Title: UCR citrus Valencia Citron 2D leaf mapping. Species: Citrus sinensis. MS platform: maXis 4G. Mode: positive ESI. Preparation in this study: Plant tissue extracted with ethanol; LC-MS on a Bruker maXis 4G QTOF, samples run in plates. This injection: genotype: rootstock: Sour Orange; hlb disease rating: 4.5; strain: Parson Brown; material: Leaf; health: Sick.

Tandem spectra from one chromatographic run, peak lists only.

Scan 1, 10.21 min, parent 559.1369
135.1135 62
187.1047 73
343.1992 57
365.0935 55
373.1131 114
444.3642 59
450.0443 62
456.8148 59
461.3219 64
491.3508 66
509.2962 66
515.2009 92
516.2033 55
559.1349 999

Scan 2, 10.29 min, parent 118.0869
76.9255 41
118.0863 999

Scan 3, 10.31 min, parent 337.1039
85.1017 128
116.9322 150
130.0646 102
168.9864 75
171.1337 102
243.0520 75
248.0263 71
252.0709 80
278.8948 115
299.3045 71
324.3838 106
335.0964 124
335.2716 97
337.1070 999

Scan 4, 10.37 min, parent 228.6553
119.0473 174
131.0499 216
142.0715 142
155.0857 363
165.9985 147
167.0414 179
173.0607 231
175.0400 999
176.0336 158
187.0392 363
188.0414 147
189.0597 179
211.0749 505
213.0560 436

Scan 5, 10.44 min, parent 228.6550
123.0816 205
128.9534 199
149.0169 217
159.0430 248
171.0524 285
175.0423 999
181.9665 254
183.0779 236
194.0511 180
213.0550 279
214.0639 633
215.0655 248
221.1053 223
226.1482 323

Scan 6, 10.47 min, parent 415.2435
95.0806 101
158.9952 81
177.0064 105
201.0121 76
277.2115 92
317.1768 150
333.1773 87
335.1889 267
336.1955 147
373.2093 92
406.2359 999
406.7401 389
407.7386 106
415.2440 84

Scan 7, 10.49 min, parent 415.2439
93.0696 133
135.1154 133
149.0116 118
161.1251 98
177.0058 109
277.2180 140
317.1788 242
333.1714 142
335.1933 446
335.2578 109
373.2258 98
406.2371 999
406.7417 666
407.2312 151

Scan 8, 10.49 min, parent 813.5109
131.0883 23
133.1026 20
145.1004 18
241.2147 20
259.2076 45
333.2406 16
336.2561 16
519.2958 53
520.2897 18
535.2874 55
536.2852 21
612.4653 37
811.4987 26
813.5129 999

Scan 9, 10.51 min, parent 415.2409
95.0887 100
133.1008 145
171.1192 162
179.0395 104
276.1329 225
311.0660 107
317.1838 259
318.1782 111
333.1862 194
335.1916 166
336.1883 166
396.3133 118
406.2424 999
406.7386 532

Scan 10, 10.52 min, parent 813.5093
184.0750 32
281.0642 27
335.2354 42
399.2591 33
464.9937 30
519.2920 53
535.2888 103
536.2953 30
551.1099 56
633.5883 31
650.7952 27
810.4969 31
811.1947 35
813.5141 999

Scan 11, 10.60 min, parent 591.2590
406.2155 94
421.2396 97
448.8073 88
475.2136 119
476.2251 97
484.7277 94
485.2318 99
494.6719 91
523.2851 91
531.2401 153
551.0340 102
559.2336 125
568.0920 97
591.2605 999

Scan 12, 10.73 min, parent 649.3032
405.2153 54
446.2133 55
447.2202 68
461.1924 61
474.2078 117
475.2091 69
519.2387 71
547.2841 93
549.2769 64
575.2700 328
576.2738 83
577.2806 61
621.3148 94
649.3051 999

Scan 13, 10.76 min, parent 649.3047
184.8897 48
242.2279 48
419.2173 55
433.2024 65
447.2067 48
474.2019 67
475.2126 104
487.2004 65
488.2120 55
575.2615 302
576.2661 204
577.2787 60
621.3053 80
649.3032 999

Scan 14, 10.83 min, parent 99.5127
88.0080 186
89.0036 238
95.0118 197
97.0093 999

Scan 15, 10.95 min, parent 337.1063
165.1669 61
184.8783 68
184.8964 75
229.0847 72
267.1273 75
288.8788 65
294.9265 61
295.8531 65
301.2856 68
303.9153 72
307.0733 89
310.1055 109
311.8705 112
337.1043 999

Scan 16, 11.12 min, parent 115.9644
74.9359 51
115.9636 999

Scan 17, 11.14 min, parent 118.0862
74.9384 55
94.9524 58
103.9449 34
118.0881 999

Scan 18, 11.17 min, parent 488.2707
145.0592 29
158.9893 44
191.0253 34
201.0090 28
220.0956 29
317.1773 254
319.1484 28
321.1726 29
335.1891 340
336.1983 110
337.2036 34
349.1595 176
349.6716 49
488.2706 999

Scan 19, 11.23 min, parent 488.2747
172.0408 99
219.1096 95
222.0481 95
277.1382 118
317.1819 466
319.1880 107
335.1890 154
335.2595 170
336.2024 134
355.3970 154
430.7770 99
448.9659 130
453.3005 111
488.2715 999

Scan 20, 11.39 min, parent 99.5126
88.0056 454
97.0089 999
99.5112 528

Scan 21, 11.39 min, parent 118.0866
94.9421 149
118.0866 999

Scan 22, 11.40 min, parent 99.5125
92.9503 191
97.0086 999
99.5120 551

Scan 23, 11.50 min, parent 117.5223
76.9360 932
109.0156 732
114.0251 999
115.9616 566
115.9985 732

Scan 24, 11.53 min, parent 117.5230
94.9431 727
115.9669 999

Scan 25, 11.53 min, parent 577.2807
405.2091 32
421.2424 68
433.2137 44
461.1993 58
476.2191 92
488.2135 51
503.2422 362
504.2444 97
505.2485 39
521.2579 33
549.2875 596
550.2940 213
551.2659 32
577.2816 999

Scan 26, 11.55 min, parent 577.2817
406.2163 68
421.2398 108
422.2420 55
461.2329 73
473.2003 61
475.2128 54
476.2151 58
477.2222 83
488.2237 55
503.2446 308
504.2462 115
549.2863 611
550.2893 189
577.2838 999

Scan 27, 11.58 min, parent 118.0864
94.9438 102
118.0873 999

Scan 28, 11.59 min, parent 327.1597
115.9608 139
217.0503 204
228.8942 187
233.9004 226
261.8993 434
263.8854 143
271.0970 261
283.0995 143
284.2940 421
285.1220 195
286.9124 200
291.8828 174
297.1302 156
327.1553 999

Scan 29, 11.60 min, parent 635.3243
433.2391 12
434.2443 12
447.2170 29
448.2247 12
459.2193 16
460.2252 33
461.2318 40
533.2551 25
534.2614 15
561.2874 103
562.2874 31
563.3001 34
564.3062 17
635.3240 999

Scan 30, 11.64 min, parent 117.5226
76.9325 999
94.9410 375

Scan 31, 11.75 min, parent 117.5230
76.9308 999
94.9431 470

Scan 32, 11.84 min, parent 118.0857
76.9338 47
118.0861 999

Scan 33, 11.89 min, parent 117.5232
76.9333 567
94.9438 999
97.0081 918

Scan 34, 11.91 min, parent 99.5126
88.0059 174
92.4291 254
97.0097 471
99.5129 999

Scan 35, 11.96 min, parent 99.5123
88.0034 211
97.0089 999
98.0008 242

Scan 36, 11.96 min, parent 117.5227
76.9360 689
115.9634 999

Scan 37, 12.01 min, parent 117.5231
94.9410 999

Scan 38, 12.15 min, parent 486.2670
93.0688 288
97.0281 303
145.0481 422
156.0094 204
174.9906 234
310.0977 288
311.0900 259
313.2754 229
330.1131 268
335.1531 393
358.1464 999
358.6528 278
359.1424 482
391.1992 328

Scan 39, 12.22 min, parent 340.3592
99.1160 88
163.9074 144
169.9755 111
171.1147 107
185.2128 88
198.0695 85
200.1123 114
205.0022 147
241.8953 111
282.8192 81
291.8370 77
338.1052 166
338.3372 136
340.3621 999

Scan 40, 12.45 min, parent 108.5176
100.0163 999
108.5136 750

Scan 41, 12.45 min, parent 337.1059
98.0250 696
138.0434 999
200.8626 666
223.0149 605
290.8635 575
297.1494 454
313.8884 939
335.1776 878

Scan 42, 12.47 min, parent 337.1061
91.0498 96
96.0548 110
114.0060 114
115.9666 73
125.9148 96
186.8790 73
240.2721 105
286.0488 96
309.8654 96
309.9052 73
310.9220 100
313.8762 100
335.2414 68
337.1042 999

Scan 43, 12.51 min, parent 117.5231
94.9444 999

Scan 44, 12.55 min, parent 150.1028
132.1027 99
134.0821 137
150.1061 999

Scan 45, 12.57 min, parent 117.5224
76.9331 999
105.0134 843
107.0173 718

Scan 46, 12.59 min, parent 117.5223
77.0052 852
92.0514 999
92.9458 588
93.9419 617
112.9528 529

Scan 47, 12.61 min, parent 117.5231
92.9499 874
104.0163 874
104.9398 718
115.9653 999

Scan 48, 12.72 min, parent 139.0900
96.0775 113
98.0633 100
110.0730 118
116.9752 288
118.9683 140
121.0685 188
122.0752 92
127.0322 87
127.9604 92
139.0874 999

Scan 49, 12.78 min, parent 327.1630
158.9673 331
233.8984 296
235.8970 391
243.8842 391
251.9077 452
253.0844 326
261.8956 788
263.8876 367
264.8856 216
279.7842 201
279.9075 733
281.8989 351
297.0971 221
327.1612 999

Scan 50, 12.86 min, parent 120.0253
94.9472 487
105.0143 999
114.9798 333

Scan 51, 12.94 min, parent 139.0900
80.9457 229
97.0793 202
110.0603 147
115.9651 183
116.9726 165
120.0285 358
122.0793 110
126.9621 156
128.9632 238
139.0866 999

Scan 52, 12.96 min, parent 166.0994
83.0600 136
84.0436 182
106.0631 131
108.0072 96
108.0447 116
110.0991 151
123.0984 237
124.0192 212
124.0870 999
125.0829 560
126.0651 136
127.1649 56
166.0983 832

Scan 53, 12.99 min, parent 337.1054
140.0334 81
154.0550 81
190.0778 77
196.8617 95
200.0478 84
200.9980 70
202.8824 81
267.0848 81
269.8847 77
288.8595 67
297.3069 95
321.1652 77
330.8793 102
337.1052 999

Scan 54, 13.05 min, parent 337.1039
82.9423 161
127.1512 141
165.0563 86
176.9826 101
181.1175 96
208.1694 121
233.1341 81
275.1583 96
280.1929 101
295.2031 96
306.7440 111
309.1969 197
335.2298 126
337.1030 999

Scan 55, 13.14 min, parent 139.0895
80.9459 749
81.0196 383
110.0589 400
116.9720 999
121.0651 583
123.0626 666

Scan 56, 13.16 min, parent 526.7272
83.0825 131
160.0382 105
188.9089 182
190.9020 999
191.9070 142
192.8981 94
194.0581 127
208.9117 138
269.8707 98
285.8101 94
343.2373 94
347.2395 105
439.7972 98
523.6040 164

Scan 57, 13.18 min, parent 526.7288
83.0860 86
170.0366 83
184.8861 96
190.9030 999
191.8993 117
208.9140 279
226.9553 83
246.0753 93
300.0944 100
343.0340 131
358.8466 103
405.0399 121
486.7755 90
523.5960 93

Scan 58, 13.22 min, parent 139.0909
79.0208 219
97.0736 101
115.9621 219
116.9733 414
118.9656 133
120.0815 140
139.0886 999

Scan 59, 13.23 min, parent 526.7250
93.0419 75
166.0586 83
184.8898 69
190.9015 999
191.9009 133
195.0766 69
208.9101 100
287.9456 72
372.0138 80
460.7494 125
473.5047 97
480.8019 78
523.6042 133
524.6212 97

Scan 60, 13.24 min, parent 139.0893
80.9489 115
82.9436 110
84.0460 119
97.0751 92
98.0731 225
110.0798 64
115.9640 110
116.9703 440
126.9718 73
139.0859 999

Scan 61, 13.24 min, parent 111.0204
88.0042 355
89.0024 81
96.0452 36
97.0101 999
98.0068 377
99.0064 62
100.0099 56
101.0113 58
104.9075 83
106.0139 490
107.0129 71
108.0118 66
109.0203 169
111.0220 188

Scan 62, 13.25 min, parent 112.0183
79.9973 53
88.0049 445
95.0487 54
96.0813 53
97.0090 999
98.0065 153
100.0099 92
102.0015 60
105.8643 69
106.0154 772
107.0135 265
109.0175 135
110.0128 60
112.0189 147

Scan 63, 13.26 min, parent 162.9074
95.0853 162
114.9576 152
116.9707 190
117.9813 485
118.9836 190
119.9743 381
121.0780 323
135.0867 200
139.0543 304
162.9073 999

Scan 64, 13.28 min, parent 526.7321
80.9402 78
96.9214 78
104.9882 90
162.9082 78
175.9519 78
182.8747 109
183.0468 96
190.8649 74
190.9013 999
191.8987 90
208.9099 171
358.8275 74
483.7534 87
507.0264 68

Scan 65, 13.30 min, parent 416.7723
80.9478 999
82.9443 353
90.9759 407
123.1216 142
140.9039 108
157.0940 215
165.9308 118
190.9060 127
194.9815 118
216.9171 108
248.8538 137
249.0323 108
301.1496 152
404.1128 127

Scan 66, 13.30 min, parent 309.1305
80.9468 98
82.9465 155
140.8920 98
158.9688 102
172.9796 69
184.8824 122
208.1759 77
229.8337 69
230.8314 94
239.1169 114
241.1109 98
250.1175 77
265.1278 65
309.1275 999

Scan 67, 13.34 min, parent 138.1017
96.0817 122
97.0749 51
116.9686 162
138.1000 999

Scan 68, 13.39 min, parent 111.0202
78.9975 85
83.9971 69
88.0041 564
88.0899 48
88.9999 133
96.9794 69
97.0102 999
98.0086 154
100.0159 64
106.0144 402
107.0090 64
107.8482 56
109.0202 306
111.0221 53

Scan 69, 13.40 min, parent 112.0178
78.9999 48
88.0040 327
89.0026 221
97.0093 999
98.0066 406
98.1284 46
100.0121 197
101.0093 42
103.9480 39
106.0148 731
107.0133 179
108.0126 48
109.0177 58
112.0166 75

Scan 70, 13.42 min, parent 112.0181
79.9962 91
82.0682 73
85.0564 63
88.0042 588
89.0028 130
97.0095 977
97.1114 81
98.0061 148
100.0150 215
101.0132 45
105.9935 65
106.0154 999
107.0143 379
109.0181 288

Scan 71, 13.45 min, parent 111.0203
87.9704 59
88.0034 190
89.0011 41
97.0095 999
98.0094 96
100.0133 57
101.0099 181
105.9934 53
106.0161 421
107.0135 110
109.0191 212
111.0209 55

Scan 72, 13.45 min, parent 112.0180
88.0041 548
89.0011 223
97.0104 999
98.0072 405
99.0064 109
100.0142 144
101.0105 52
102.9607 97
106.0148 662
107.0131 377
108.0140 55
108.9963 59
109.0189 79
110.0180 136

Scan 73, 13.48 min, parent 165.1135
83.0602 99
117.8414 81
123.0733 78
124.0850 156
125.0827 252
136.0854 63
142.1137 81
147.0936 123
148.0899 228
149.0757 66
165.1106 999

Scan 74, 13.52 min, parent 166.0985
83.0629 74
84.0409 54
119.0485 95
124.0873 758
125.0836 306
130.9607 56
148.1004 143
150.0723 62
150.0917 83
166.1005 999

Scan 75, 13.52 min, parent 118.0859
76.9301 40
118.0857 999

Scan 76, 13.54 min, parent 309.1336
80.9449 157
90.9738 87
101.0745 97
140.9084 152
141.0245 120
168.1467 101
188.0586 157
226.9794 97
248.1255 129
258.1109 92
258.9221 129
267.1042 115
290.8311 92
309.1291 999

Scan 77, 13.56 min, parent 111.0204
74.9360 57
83.0580 50
88.0058 294
89.0050 91
93.0035 69
97.0106 999
98.0072 361
100.0140 60
100.9497 79
101.0103 124
106.0146 342
107.0115 303
109.0207 136

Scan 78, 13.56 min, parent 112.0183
79.0019 39
83.9955 48
84.9930 67
88.0035 464
89.0045 231
91.0076 39
97.0097 999
98.0068 593
99.0055 111
100.0158 104
106.0148 358
107.0131 254
109.0208 208
110.0179 58

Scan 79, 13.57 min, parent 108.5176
108.0520 576
108.0799 999
108.5151 593

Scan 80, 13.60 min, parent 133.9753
110.9136 699
115.9643 999
116.9698 999
117.9684 500
121.9654 766
123.9667 566
133.9745 699

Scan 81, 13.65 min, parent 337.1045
80.9485 64
117.9910 106
141.0729 64
158.9621 64
159.9629 68
172.1114 71
182.9588 71
208.0294 61
209.9152 81
232.8476 103
254.2549 97
254.9809 61
288.8790 61
337.1067 999

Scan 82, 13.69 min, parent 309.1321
80.9469 160
82.9333 67
90.9751 86
184.8781 90
199.1104 77
203.0266 90
226.9341 90
240.9201 109
252.1152 102
262.8364 74
267.0628 96
281.0648 70
304.6894 102
309.1344 999

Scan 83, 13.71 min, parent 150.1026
80.9465 293
82.9463 131
108.0444 94
109.0655 83
109.0771 94
111.0792 98
123.0915 120
124.0893 98
125.9631 75
136.1013 116
150.1009 999

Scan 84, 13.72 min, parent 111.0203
88.0044 636
89.0030 119
97.0102 722
97.0782 119
98.0065 101
100.0157 338
106.0138 999
106.1081 57
109.0183 277
109.0987 93
111.0194 97

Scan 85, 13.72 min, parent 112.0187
78.9987 284
82.9358 87
86.0033 166
88.0042 903
89.0014 87
89.9940 140
97.0088 999
98.0060 497
99.0034 175
100.0133 253
106.0146 990
107.0120 384
110.0136 105
110.0604 153

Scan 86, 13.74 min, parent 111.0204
78.9992 133
82.9378 68
83.0730 87
84.9444 56
88.0052 548
96.9211 121
97.0102 999
97.1033 40
98.0053 183
100.0130 195
106.0157 529
107.0116 90
109.0165 93
111.0207 244

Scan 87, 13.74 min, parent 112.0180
79.9970 87
88.0050 277
89.0016 118
94.0626 103
97.0095 999
97.0377 106
97.0930 93
98.0073 265
100.0097 125
106.0141 850
107.0108 149
108.0561 134
109.0172 314
110.0160 93

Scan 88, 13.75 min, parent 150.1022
80.9473 299
82.9464 101
150.1059 999

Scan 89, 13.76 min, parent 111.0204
88.0046 367
97.0097 999
98.0073 200
99.9506 27
101.0125 97
106.0136 537
107.0136 122
108.8456 52
109.0176 135
111.0203 265

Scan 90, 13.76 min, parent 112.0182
79.0012 72
88.0046 274
89.0015 359
97.0106 999
98.0073 460
100.0068 47
101.0116 142
106.0146 725
107.0102 167
109.0207 173
110.0169 82

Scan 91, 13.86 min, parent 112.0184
79.9963 71
88.0040 678
89.0035 266
91.9882 66
94.0735 85
97.0100 999
98.0060 346
99.0091 66
100.0104 162
101.0058 82
106.0169 845
107.0119 327
108.0133 154
109.0198 324
